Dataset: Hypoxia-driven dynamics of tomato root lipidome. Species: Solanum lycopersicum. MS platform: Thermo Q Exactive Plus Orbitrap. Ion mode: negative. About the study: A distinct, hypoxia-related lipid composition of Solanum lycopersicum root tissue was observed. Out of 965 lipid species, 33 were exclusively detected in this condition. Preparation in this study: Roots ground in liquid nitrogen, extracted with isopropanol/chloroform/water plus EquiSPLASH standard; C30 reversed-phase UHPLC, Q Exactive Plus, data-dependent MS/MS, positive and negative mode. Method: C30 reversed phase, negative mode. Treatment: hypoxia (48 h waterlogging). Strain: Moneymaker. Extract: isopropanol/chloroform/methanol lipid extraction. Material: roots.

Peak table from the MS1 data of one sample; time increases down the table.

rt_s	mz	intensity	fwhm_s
2097	112.946	1.4e5	13
2100	113.024	2.0e5	7
2103	112.980	2.3e5	20
2104	112.991	5.8e4	109
2106	116.920	2.2e5	6
2106	112.980	2.2e5	7
2116	112.980	2.5e5	17
2117	117.935	3.6e5	167
2117	112.945	1.7e5	6
2131	100.932	5.8e5	19
2133	112.980	2.4e5	27
2133	113.023	1.9e5	21
2137	158.892	5.8e4	31
2138	134.893	4.0e5	18
2139	112.980	2.4e5	18
2143	119.106	9.0e4	313
2148	112.980	2.3e5	20
2148	158.990	1.0e5	101
2152	113.023	2.0e5	26
2157	134.893	4.0e5	23
2157	160.917	2.0e5	114
2158	117.935	3.4e5	26
2160	112.944	1.7e5	12
2162	112.981	2.4e5	23
2162	368.961	6.4e4	410
2164	113.024	2.1e5	11
2170	113.023	1.9e5	8
2173	134.893	4.0e5	19
2173	150.888	6.7e4	256
2175	103.039	1.7e5	90
2179	158.892	5.9e4	31
2181	112.980	2.5e5	29
2182	138.018	1.8e5	200
2185	134.893	3.9e5	15
2186	117.935	3.2e5	54
2186	112.945	1.7e5	23
2186	100.924	1.1e5	224
2190	112.980	2.3e5	15
2195	112.980	2.2e5	15
2196	113.024	2.0e5	10
2199	112.944	1.8e5	20
2200	112.980	2.5e5	16
2200	112.981	2.1e5	7
2203	113.023	1.8e5	12
2209	215.009	7.0e4	812
2210	112.980	2.4e5	7
2214	112.980	2.3e5	11
2220	113.022	1.2e5	6
2226	113.023	2.0e5	33
2228	112.946	1.5e5	10
2231	249.978	7.3e4	408
2232	112.981	2.4e5	10
2235	134.893	3.8e5	37
2235	112.980	2.4e5	19
2237	348.886	6.7e4	365
2239	158.990	9.5e4	27
2241	112.980	2.5e5	14
2241	112.945	1.8e5	11
2251	113.023	1.9e5	6
2252	103.039	1.6e5	20
2252	158.892	6.0e4	26
2257	117.935	3.3e5	76
2257	100.945	1.3e5	540
2258	134.893	4.3e5	8
2260	520.910	2.0e5	231
2261	113.023	2.2e5	16
2261	138.018	1.7e5	79
2266	112.980	2.7e5	25
2269	131.034	1.1e5	460
2275	112.980	2.4e5	16
2276	158.990	9.3e4	44
2279	112.980	2.2e5	17
2280	134.893	3.3e5	9
2282	158.892	6.1e4	20
2283	112.945	1.8e5	24
2283	113.024	1.1e5	16
2287	113.023	1.9e5	5
2290	112.946	1.4e5	5
2294	112.944	1.8e5	13
2294	103.039	1.7e5	55
2296	112.946	1.7e5	4
2296	112.989	1.1e5	516
2297	112.980	2.6e5	18
2297	112.981	2.0e5	10
2297	113.024	1.8e5	17
2300	117.935	3.5e5	7
2301	231.931	5.6e5	34
2301	116.920	5.4e5	8
2301	159.893	1.9e5	24
2301	235.926	1.7e5	24
2301	161.893	9.9e4	24
2301	206.942	9.5e4	78
2301	158.892	8.8e4	24
2301	137.034	7.5e4	77
2301	194.882	6.2e4	55
2303	233.930	5.5e5	9
2303	234.929	5.4e5	9
2303	230.931	4.6e5	9
2303	238.932	3.2e5	9
2303	235.931	3.2e5	9
2303	113.925	3.1e5	6
2303	232.929	2.8e5	12
2303	162.892	2.3e5	39
2303	204.940	2.1e5	83
2303	160.892	1.8e5	17
2303	188.887	1.7e5	21
2303	202.939	1.5e5	45
2303	156.894	1.5e5	85
2303	198.941	1.4e5	16
2303	201.940	1.4e5	18
2303	164.894	9.2e4	24
2303	203.940	9.2e4	18
2303	200.939	8.8e4	31
2305	316.948	4.9e5	6
2305	142.928	4.6e5	6
2305	131.914	3.1e5	7
2305	114.988	1.9e5	50
2305	264.934	1.1e5	6
2305	452.923	1.1e5	4
2305	127.036	7.4e4	8
2305	157.011	6.4e4	10
2305	196.946	5.8e4	6
2306	128.958	3.9e5	7
2306	261.914	3.3e5	6
2306	260.916	3.1e5	6
2306	328.904	1.6e5	6
2306	262.912	1.3e5	6
2306	329.901	1.2e5	6
2306	134.920	1.2e5	7
2306	160.990	7.4e4	19
2306	125.927	6.6e4	6
2306	397.889	6.5e4	7
2307	134.894	2.4e5	13
2307	118.935	1.4e5	18
2307	176.912	1.3e5	19
2307	226.962	8.0e4	13
2307	343.995	7.3e4	6
2309	100.924	4.0e5	9
2309	118.925	3.4e5	28
2309	280.898	1.3e5	6
2309	161.917	1.2e5	21
2309	118.931	1.1e5	27
2309	101.923	1.1e5	29
2309	328.831	1.1e5	6
2309	326.888	8.2e4	6
2309	328.810	8.1e4	8
2309	116.931	7.7e4	32
2309	150.888	6.9e4	26
2309	115.940	6.3e4	18
2310	216.879	5.6e5	21
2310	274.896	5.4e5	17
2310	224.880	4.1e5	21
2310	218.877	3.6e5	21
2310	312.836	3.3e5	8
2310	228.905	2.8e5	18
2310	242.905	2.0e5	17
2310	184.889	1.7e5	22
2310	275.895	1.3e5	14
2310	189.888	1.1e5	18
2310	186.887	1.1e5	19
2310	115.914	9.1e4	15
2310	235.085	8.4e4	21
2312	334.854	3.7e5	13
2312	335.856	2.3e5	13
2312	187.888	1.6e5	33
2312	192.890	9.7e4	22
2312	246.823	8.1e4	9
2312	160.978	7.6e4	33
2312	115.878	7.1e4	14
2312	272.901	6.1e4	13
2313	336.855	4.8e5	12
2313	221.878	3.5e5	22
2313	333.856	3.3e5	10
2313	190.887	2.8e5	20
2313	330.857	2.7e5	14
2313	130.928	2.5e5	18
2313	134.920	1.5e5	32
2313	115.915	1.1e5	21
2313	236.082	1.0e5	16
2313	128.927	6.3e4	31
2314	117.918	4.3e5	25
2314	101.932	3.9e5	35
2314	351.907	1.6e5	22
2314	148.918	1.5e5	33
2314	228.853	1.5e5	26
2314	144.928	9.9e4	36
2314	148.938	9.6e4	32
2314	144.916	9.5e4	14
2314	193.930	9.2e4	24
2314	115.961	8.3e4	20
2314	144.927	6.2e4	18
2316	147.920	1.9e5	134
2316	115.879	7.9e4	25
2316	144.865	6.2e4	30
2317	260.843	8.2e4	20
2317	116.924	7.0e4	37
2317	144.980	6.9e4	20
2317	193.037	6.4e4	20
2318	144.917	1.0e5	21
2322	134.893	5.2e5	9
